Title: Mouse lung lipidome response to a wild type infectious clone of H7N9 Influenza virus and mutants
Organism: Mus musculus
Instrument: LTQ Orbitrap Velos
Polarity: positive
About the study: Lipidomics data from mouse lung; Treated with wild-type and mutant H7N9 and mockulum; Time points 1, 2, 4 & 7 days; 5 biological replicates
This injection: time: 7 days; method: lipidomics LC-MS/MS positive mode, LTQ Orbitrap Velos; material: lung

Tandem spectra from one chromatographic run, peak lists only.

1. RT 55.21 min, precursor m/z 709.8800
mz | Abund
184.005 | 100
185.054 | 31
186.081 | 31
264.135 | 7
290.311 | 8
291.288 | 9
292.320 | 22
293.285 | 27
298.215 | 7
355.014 | 6
356.257 | 4
366.349 | 5
423.416 | 15
475.227 | 5
530.592 | 23
548.666 | 4
568.586 | 6
578.425 | 7
585.555 | 37
586.530 | 10
592.568 | 5
605.453 | 5
606.882 | 6
608.590 | 6
622.544 | 4
649.504 | 8
650.450 | 22
651.511 | 6
664.503 | 27
665.479 | 6
673.592 | 4
674.330 | 6
681.374 | 7
691.490 | 46
692.601 | 38
693.489 | 4

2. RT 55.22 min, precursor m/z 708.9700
mz | Abund
184.073 | 100
185.077 | 24
186.078 | 11
266.284 | 3
267.288 | 4
290.284 | 4
292.300 | 13

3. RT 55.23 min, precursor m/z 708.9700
mz | Abund
183.968 | 100
185.058 | 26
186.052 | 15
266.303 | 4
267.240 | 5
268.303 | 2
290.282 | 9
292.286 | 16
293.268 | 3
356.149 | 2
525.496 | 4
553.508 | 3
562.744 | 3
563.615 | 2
567.543 | 2
584.565 | 7
585.628 | 2
645.774 | 2
649.483 | 2
650.542 | 5
663.527 | 5
690.475 | 8
691.511 | 12

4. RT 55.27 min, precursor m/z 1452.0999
mz | Abund
184.073 | 100
208.876 | 8
298.696 | 7
314.318 | 6
391.910 | 8
403.769 | 8
425.505 | 6
448.712 | 7
454.699 | 7
490.048 | 7
508.324 | 7
599.505 | 10
675.378 | 8
707.086 | 7
937.934 | 9
1071.159 | 7
1157.386 | 8
1183.756 | 10
1298.696 | 11
1311.551 | 7
1316.149 | 7
1437.418 | 7

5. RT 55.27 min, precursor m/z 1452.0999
mz | Abund
690.463 | 3
691.727 | 7
692.721 | 57
703.544 | 5
717.730 | 13
718.714 | 100
719.449 | 3
720.717 | 3
732.783 | 17
733.961 | 8
734.670 | 43
735.602 | 11
748.803 | 8
760.862 | 15
761.844 | 11
774.964 | 11
775.717 | 4
803.816 | 4
844.542 | 5
845.888 | 4
875.956 | 5
901.724 | 11
917.743 | 2
943.812 | 7
945.834 | 7
1353.335 | 3
1393.271 | 18
1434.345 | 5

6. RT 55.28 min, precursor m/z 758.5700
mz | Abund
184.041 | 100
185.039 | 4
577.659 | 2
698.551 | 19
699.567 | 25
740.690 | 4

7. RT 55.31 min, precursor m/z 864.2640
mz | Abund
183.960 | 2
266.964 | 6
281.040 | 14
341.017 | 10
354.998 | 90
371.048 | 14
429.055 | 20
445.056 | 23
503.044 | 35
519.047 | 8
576.990 | 21
593.219 | 4
607.273 | 2
680.651 | 2
782.626 | 30
798.641 | 2
799.297 | 3
804.602 | 2
813.602 | 5
815.132 | 100
815.962 | 2
829.229 | 29

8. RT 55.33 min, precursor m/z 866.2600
mz | Abund
266.992 | 4
280.996 | 8
281.983 | 5
283.062 | 5
341.064 | 4
342.080 | 3
342.999 | 5
355.050 | 48
356.049 | 25
357.025 | 35
371.052 | 9
372.069 | 5
373.076 | 6
429.151 | 8
430.065 | 7
431.071 | 13
445.125 | 11
446.202 | 7
447.192 | 10
503.151 | 11
504.100 | 8
505.124 | 20
519.297 | 3
521.175 | 4
577.129 | 6
578.145 | 5
579.126 | 13
595.094 | 5
681.815 | 4
783.702 | 4
801.144 | 4
815.054 | 2
816.358 | 16
817.219 | 100
831.233 | 32
848.645 | 3

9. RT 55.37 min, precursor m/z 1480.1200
mz | Abund
349.174 | 2
718.655 | 10
719.714 | 17
720.664 | 74
732.722 | 3
734.629 | 54
735.645 | 19
736.774 | 6
744.689 | 18
745.747 | 41
746.737 | 51
748.675 | 10
749.977 | 3
759.692 | 4
760.663 | 100
761.674 | 8
762.816 | 5
774.827 | 16
901.796 | 3
903.535 | 5
917.832 | 5
929.740 | 4
943.833 | 7
944.773 | 5
958.753 | 4
1213.971 | 2
1421.222 | 11
1422.204 | 2

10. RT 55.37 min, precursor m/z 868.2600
mz | Abund
184.035 | 3
267.069 | 4
269.055 | 4
281.156 | 5
282.028 | 4
283.102 | 7
344.125 | 5
355.079 | 22
356.117 | 35
357.093 | 41
358.036 | 21
359.072 | 15
371.156 | 6
372.168 | 6
373.292 | 5
430.161 | 8
431.259 | 13
432.146 | 5
446.184 | 5
447.171 | 15
448.187 | 6
449.223 | 5
503.159 | 5
504.174 | 6
505.180 | 14
506.202 | 9
507.229 | 14
523.266 | 4
579.197 | 8
580.270 | 7
581.138 | 8
803.243 | 6
817.695 | 5
818.456 | 19
819.242 | 100
833.305 | 39

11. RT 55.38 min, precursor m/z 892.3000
mz | Abund
267.001 | 7
280.979 | 23
340.984 | 14
355.033 | 100
371.065 | 21
429.080 | 24
445.101 | 21
503.195 | 27
519.066 | 8
577.155 | 11
593.241 | 3
706.737 | 2
813.456 | 4
814.616 | 8
815.335 | 47
829.186 | 17
832.604 | 2
874.676 | 2

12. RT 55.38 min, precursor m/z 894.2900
mz | Abund
267.080 | 9
269.077 | 4
281.052 | 15
282.113 | 6
283.080 | 13
341.069 | 12
342.074 | 8
343.161 | 4
355.145 | 90
356.139 | 34
357.057 | 59
371.141 | 18
372.165 | 12
373.170 | 16
429.106 | 11
430.149 | 13
431.090 | 17
445.215 | 23
446.251 | 5
447.106 | 17
503.190 | 17
504.181 | 12
505.179 | 33
519.173 | 6
520.196 | 5
521.320 | 7
577.054 | 7
577.919 | 6
579.159 | 15
796.459 | 4
801.118 | 4
815.815 | 8
817.229 | 100
831.195 | 41
835.784 | 6
876.618 | 6

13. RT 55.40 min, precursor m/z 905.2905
mz | Abund
184.127 | 15
329.179 | 18
353.075 | 13
354.050 | 28
355.103 | 13
496.268 | 13
504.413 | 18
566.134 | 16
583.302 | 12
607.304 | 18
638.285 | 20
654.456 | 16
677.492 | 16
687.803 | 23
698.313 | 21
731.861 | 16
735.402 | 19
751.662 | 18
759.828 | 19
760.627 | 35
774.658 | 36
775.762 | 21
776.669 | 13
778.657 | 14
808.753 | 12
823.581 | 16
826.644 | 13
844.768 | 22
845.637 | 28
846.585 | 24
860.717 | 34
862.356 | 24
869.713 | 38
886.978 | 60
887.824 | 100
888.880 | 27

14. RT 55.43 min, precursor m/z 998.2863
mz | Abund
267.036 | 3
281.007 | 20
324.948 | 2
340.962 | 17
355.049 | 30
371.072 | 16
415.175 | 2
429.078 | 51
445.156 | 3
503.119 | 52
519.197 | 6
593.217 | 3
651.087 | 4
667.271 | 2
725.231 | 4
947.261 | 2
962.166 | 9
963.184 | 100

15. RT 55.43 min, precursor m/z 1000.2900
mz | Abund
251.038 | 4
267.241 | 4
281.104 | 25
282.104 | 8
283.128 | 12
297.198 | 3
324.995 | 3
341.186 | 8
342.031 | 4
343.104 | 7
355.182 | 19
357.235 | 10
371.262 | 13
372.259 | 8
373.097 | 15
429.219 | 33
430.209 | 21
431.207 | 22
445.038 | 10
447.246 | 6
503.288 | 21
504.220 | 19
505.224 | 32
506.049 | 4
520.237 | 4
521.549 | 7
536.954 | 4
578.196 | 5
743.235 | 6
761.723 | 4
790.651 | 4
941.721 | 5
948.063 | 4
964.670 | 25
965.366 | 100
966.328 | 5

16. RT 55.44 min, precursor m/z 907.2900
mz | Abund
268.210 | 13
341.082 | 24
342.197 | 24
355.080 | 41
356.135 | 37
386.288 | 15
429.160 | 81
430.091 | 100
437.487 | 11
486.271 | 11
504.157 | 14
534.376 | 12
552.243 | 15
607.519 | 16
608.575 | 19
621.460 | 10
627.590 | 11
645.614 | 17
647.541 | 9
650.557 | 11
669.638 | 10
706.535 | 14
742.198 | 11
755.768 | 15
816.600 | 12
835.236 | 10
843.737 | 24
845.654 | 19
847.586 | 10
848.586 | 40
862.036 | 18
862.776 | 13
863.617 | 13
875.583 | 12
878.553 | 11
889.393 | 50

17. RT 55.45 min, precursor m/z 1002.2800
mz | Abund
281.190 | 6
282.090 | 6
283.079 | 6
324.981 | 3
341.086 | 3
341.957 | 4
343.134 | 7
345.053 | 3
355.199 | 4
356.111 | 12
357.133 | 10
358.096 | 3
359.253 | 4
372.207 | 7
373.150 | 5
429.110 | 8
430.119 | 10
431.202 | 23
432.205 | 8
433.191 | 3
446.248 | 4
447.084 | 6
448.117 | 3
503.211 | 10
504.274 | 4
505.178 | 10
506.263 | 7
507.185 | 4
578.133 | 4
727.333 | 3
729.237 | 3
760.679 | 3
761.624 | 6
966.372 | 9
967.264 | 100
967.874 | 6

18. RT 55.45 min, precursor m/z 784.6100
mz | Abund
183.994 | 71
185.071 | 4
599.525 | 3
600.585 | 6
601.605 | 14
723.595 | 3
724.560 | 29
725.570 | 100
766.730 | 9

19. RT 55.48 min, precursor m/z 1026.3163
mz | Abund
223.029 | 2
248.870 | 4
251.019 | 2
267.006 | 15
268.952 | 2
280.955 | 38
324.925 | 4
341.063 | 34
355.057 | 54
359.214 | 2
371.100 | 40
415.061 | 5
429.080 | 100
445.126 | 28
501.548 | 2
503.152 | 86
519.225 | 7
577.118 | 3
593.140 | 3
724.837 | 3
740.959 | 2
786.750 | 3
923.833 | 2
947.079 | 4
963.282 | 40
1008.923 | 3

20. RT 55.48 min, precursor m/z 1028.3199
mz | Abund
207.062 | 4
250.951 | 13
267.016 | 4
281.087 | 59
282.199 | 19
283.091 | 12
295.037 | 4
297.042 | 7
340.956 | 28
342.138 | 21
342.890 | 19
355.046 | 31
356.061 | 28
357.129 | 24
369.137 | 4
371.025 | 46
372.123 | 46
373.084 | 22
415.233 | 5
429.077 | 52
430.113 | 43
431.126 | 53
445.211 | 25
446.248 | 16
447.284 | 15
478.520 | 5
503.036 | 100
504.074 | 47
505.080 | 53
519.224 | 5
521.176 | 6
578.103 | 5
726.188 | 9
727.136 | 11
964.264 | 21
965.278 | 75

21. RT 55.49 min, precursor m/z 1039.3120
mz | Abund
281.234 | 5
309.902 | 18
403.434 | 27
429.181 | 6
430.089 | 24
452.532 | 14
457.553 | 13
462.394 | 9
471.139 | 12
477.296 | 17
486.507 | 6
537.349 | 26
595.289 | 21
631.119 | 9
639.181 | 17
647.529 | 7
667.440 | 30
683.446 | 31
760.702 | 30
774.408 | 7
783.623 | 32
830.853 | 17
837.767 | 21
867.862 | 24
907.904 | 25
938.879 | 17
942.963 | 21
951.918 | 9
959.230 | 13
981.046 | 41
981.994 | 10
993.748 | 10
996.393 | 23
1021.847 | 100
1024.323 | 20

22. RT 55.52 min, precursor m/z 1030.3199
mz | Abund
268.047 | 30
281.028 | 30
282.154 | 33
283.122 | 31
284.069 | 11
327.080 | 10
342.100 | 24
343.969 | 16
355.103 | 26
357.261 | 41
358.133 | 40
371.178 | 57
372.132 | 34
373.095 | 35
429.112 | 37
430.200 | 42
431.237 | 78
432.186 | 12
433.200 | 45
435.156 | 11
446.225 | 12
447.192 | 12
448.054 | 26
449.240 | 22
504.279 | 32
505.191 | 71
506.205 | 66
507.230 | 29
522.146 | 39
523.208 | 20
579.168 | 10
743.335 | 15
745.355 | 12
928.704 | 10
966.615 | 47
967.414 | 100

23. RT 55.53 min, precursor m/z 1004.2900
mz | Abund
269.008 | 1
281.050 | 1
282.058 | 1
283.201 | 2
284.079 | 1
343.101 | 1
355.136 | 1
356.103 | 1
357.125 | 1
358.394 | 1
359.127 | 1
373.224 | 1
374.163 | 1
375.096 | 1
430.205 | 1
431.165 | 2
432.164 | 1
433.108 | 1
434.161 | 1
435.098 | 1
449.129 | 1
503.234 | 1
504.281 | 1
505.161 | 1
506.136 | 1
507.110 | 2
508.142 | 1
945.008 | 1
953.325 | 1
967.297 | 1
969.181 | 18
969.829 | 1
1004.296 | 100

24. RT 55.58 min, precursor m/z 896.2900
mz | Abund
238.163 | 8
267.074 | 19
281.157 | 21
283.168 | 20
341.010 | 9
343.013 | 10
355.080 | 48
356.104 | 58
357.155 | 73
358.164 | 42
359.034 | 21
371.201 | 16
372.088 | 11
373.224 | 12
374.201 | 10
386.246 | 8
430.166 | 10
431.144 | 20
432.052 | 7
447.296 | 25
491.165 | 8
504.193 | 14
505.139 | 28
506.183 | 16
507.197 | 7
578.020 | 9
580.281 | 18
581.098 | 17
711.742 | 13
777.679 | 8
817.979 | 17
819.266 | 100
833.222 | 33
836.583 | 16
864.292 | 7
878.944 | 11

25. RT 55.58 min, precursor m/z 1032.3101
mz | Abund
222.996 | 13
267.010 | 17
268.024 | 13
271.042 | 16
281.110 | 15
282.114 | 47
283.026 | 36
285.054 | 18
327.189 | 13
343.125 | 20
356.031 | 57
357.232 | 54
357.907 | 37
372.064 | 28
373.126 | 48
373.991 | 70
375.044 | 13
430.856 | 85
431.950 | 100
433.195 | 48
434.252 | 28
435.075 | 29
447.123 | 33
504.157 | 33
505.187 | 58
506.220 | 58
507.040 | 45
508.262 | 27
509.083 | 30
623.086 | 14
706.817 | 13
921.737 | 13
969.329 | 55
972.928 | 16
1014.640 | 15
1015.263 | 19

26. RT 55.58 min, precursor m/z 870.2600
mz | Abund
108.025 | 3
184.073 | 100
185.075 | 7
186.199 | 3
289.802 | 3
292.785 | 3
370.411 | 3
403.061 | 3
472.963 | 3
489.658 | 3
633.144 | 3
639.550 | 3
723.477 | 3
734.662 | 3
822.873 | 3

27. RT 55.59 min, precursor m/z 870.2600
mz | Abund
184.010 | 5
283.034 | 8
355.135 | 10
356.074 | 10
357.098 | 39
358.061 | 28
359.069 | 30
360.069 | 6
373.213 | 10
374.144 | 4
375.102 | 7
431.177 | 9
432.076 | 6
433.182 | 8
447.253 | 5
448.299 | 5
449.185 | 8
505.243 | 10
506.141 | 11
507.103 | 13
508.188 | 6
509.204 | 7
580.278 | 5
581.135 | 8
582.253 | 4
583.245 | 5
729.708 | 11
810.612 | 5
819.340 | 4
820.478 | 34
821.221 | 100
821.966 | 5
834.587 | 8
835.386 | 30
851.626 | 4
852.559 | 7

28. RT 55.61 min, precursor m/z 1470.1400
mz | Abund
734.645 | 59
735.619 | 100
736.624 | 58
748.628 | 10
749.646 | 14
750.641 | 9
917.711 | 3
918.803 | 6
919.797 | 4
1411.131 | 6

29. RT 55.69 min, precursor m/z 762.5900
mz | Abund
184.009 | 100
185.026 | 28
186.006 | 10

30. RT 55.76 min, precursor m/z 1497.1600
mz | Abund
734.624 | 43
735.648 | 100
736.647 | 99
737.707 | 37
748.599 | 8
749.713 | 15
750.704 | 10
751.670 | 7
760.670 | 42
761.682 | 96
762.643 | 92
763.641 | 42
764.523 | 2
774.689 | 7
775.782 | 16
776.770 | 15
777.752 | 9
820.842 | 2
918.735 | 7
919.753 | 6
920.820 | 6
943.787 | 3
944.764 | 6
945.753 | 9
946.748 | 4
1437.665 | 3
1438.283 | 12
1497.167 | 2

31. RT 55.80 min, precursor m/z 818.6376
mz | Abund
184.042 | 26
633.693 | 7
677.602 | 100
678.399 | 2
759.688 | 4
760.619 | 96
800.625 | 21

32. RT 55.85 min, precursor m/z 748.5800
mz | Abund
184.021 | 100
364.276 | 55
364.928 | 2
385.271 | 23
579.572 | 2
607.688 | 4
649.582 | 2
650.553 | 4
705.566 | 3
730.547 | 10

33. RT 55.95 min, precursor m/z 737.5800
mz | Abund
125.000 | 3
184.073 | 100
185.077 | 34
186.078 | 27
187.081 | 3

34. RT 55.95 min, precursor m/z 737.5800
mz | Abund
184.036 | 100
185.044 | 46
186.029 | 35
186.977 | 7

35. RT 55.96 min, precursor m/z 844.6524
mz | Abund
184.051 | 14
588.348 | 3
659.624 | 29
703.572 | 100
704.559 | 2
784.608 | 3
785.635 | 9
786.741 | 8
808.730 | 2
826.718 | 26

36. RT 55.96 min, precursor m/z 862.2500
mz | Abund
183.990 | 100
223.109 | 2
267.017 | 8
281.053 | 4
340.977 | 9
355.046 | 19
371.047 | 21
429.042 | 22
445.134 | 30
503.140 | 5
519.199 | 7
564.121 | 2
655.133 | 2
655.752 | 3
676.567 | 3
677.609 | 5
760.497 | 2
775.758 | 3
801.613 | 3
802.767 | 6
803.654 | 2
815.917 | 2
843.884 | 10
844.772 | 4

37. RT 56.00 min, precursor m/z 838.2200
mz | Abund
184.033 | 100
185.016 | 16
223.092 | 6
267.047 | 8
269.000 | 8
281.028 | 6
283.139 | 6
340.994 | 10
342.041 | 10
343.011 | 19
345.056 | 6
355.075 | 12
356.032 | 16
357.068 | 29
358.159 | 10
359.040 | 8
371.117 | 20
372.144 | 23
373.090 | 43
374.127 | 15
375.180 | 9
429.104 | 9
430.066 | 9
431.141 | 34
432.144 | 18
433.088 | 14
445.111 | 15
446.166 | 24
447.139 | 43
448.227 | 26
449.162 | 32
505.214 | 7
521.178 | 8
523.302 | 9
652.701 | 25
653.603 | 38

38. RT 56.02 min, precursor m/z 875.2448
mz | Abund
184.035 | 42
221.934 | 8
292.060 | 69
293.172 | 10
506.407 | 7
507.474 | 7
524.474 | 8
575.432 | 6
590.375 | 14
618.404 | 7
633.277 | 6
636.618 | 6
653.577 | 6
674.515 | 6
689.702 | 19
690.833 | 9
691.576 | 25
692.676 | 9
715.617 | 7
734.833 | 6
746.605 | 7
774.728 | 9
786.697 | 21
787.644 | 26
813.656 | 6
814.584 | 15
815.595 | 72
816.651 | 31
820.692 | 7
838.715 | 12
839.689 | 11
840.653 | 15
841.721 | 13
856.672 | 84
857.666 | 100
858.441 | 7

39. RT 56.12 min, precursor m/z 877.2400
mz | Abund
184.096 | 20
292.125 | 22
300.234 | 100
302.138 | 17
490.499 | 14
504.386 | 42
505.612 | 22
506.664 | 15
551.525 | 16
560.347 | 16
561.596 | 31
575.385 | 16
577.682 | 15
621.349 | 15
622.639 | 17
638.573 | 19
649.654 | 13
653.730 | 16
656.078 | 20
658.316 | 18
691.705 | 27
704.047 | 19
728.322 | 18
737.178 | 28
756.659 | 15
760.716 | 70
772.644 | 20
816.743 | 65
817.573 | 56
818.684 | 65
819.556 | 18
824.321 | 16
834.971 | 19
841.650 | 19
858.900 | 54
859.734 | 83

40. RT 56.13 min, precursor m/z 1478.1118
mz | Abund
692.769 | 5
708.815 | 3
716.626 | 3
717.674 | 10
718.589 | 47
720.024 | 6
732.771 | 9
733.670 | 4
734.648 | 41
744.027 | 4
744.749 | 100
745.578 | 5
746.785 | 10
748.672 | 11
758.712 | 9
760.686 | 52
762.737 | 8
770.715 | 4
772.844 | 3
774.708 | 10
786.649 | 6
804.871 | 3
810.921 | 3
811.621 | 3
812.804 | 7
851.650 | 3
884.728 | 3
909.739 | 3
917.909 | 9
943.865 | 5
1295.356 | 4
1337.046 | 5
1419.261 | 13
1432.166 | 3
1448.253 | 3
1460.108 | 7
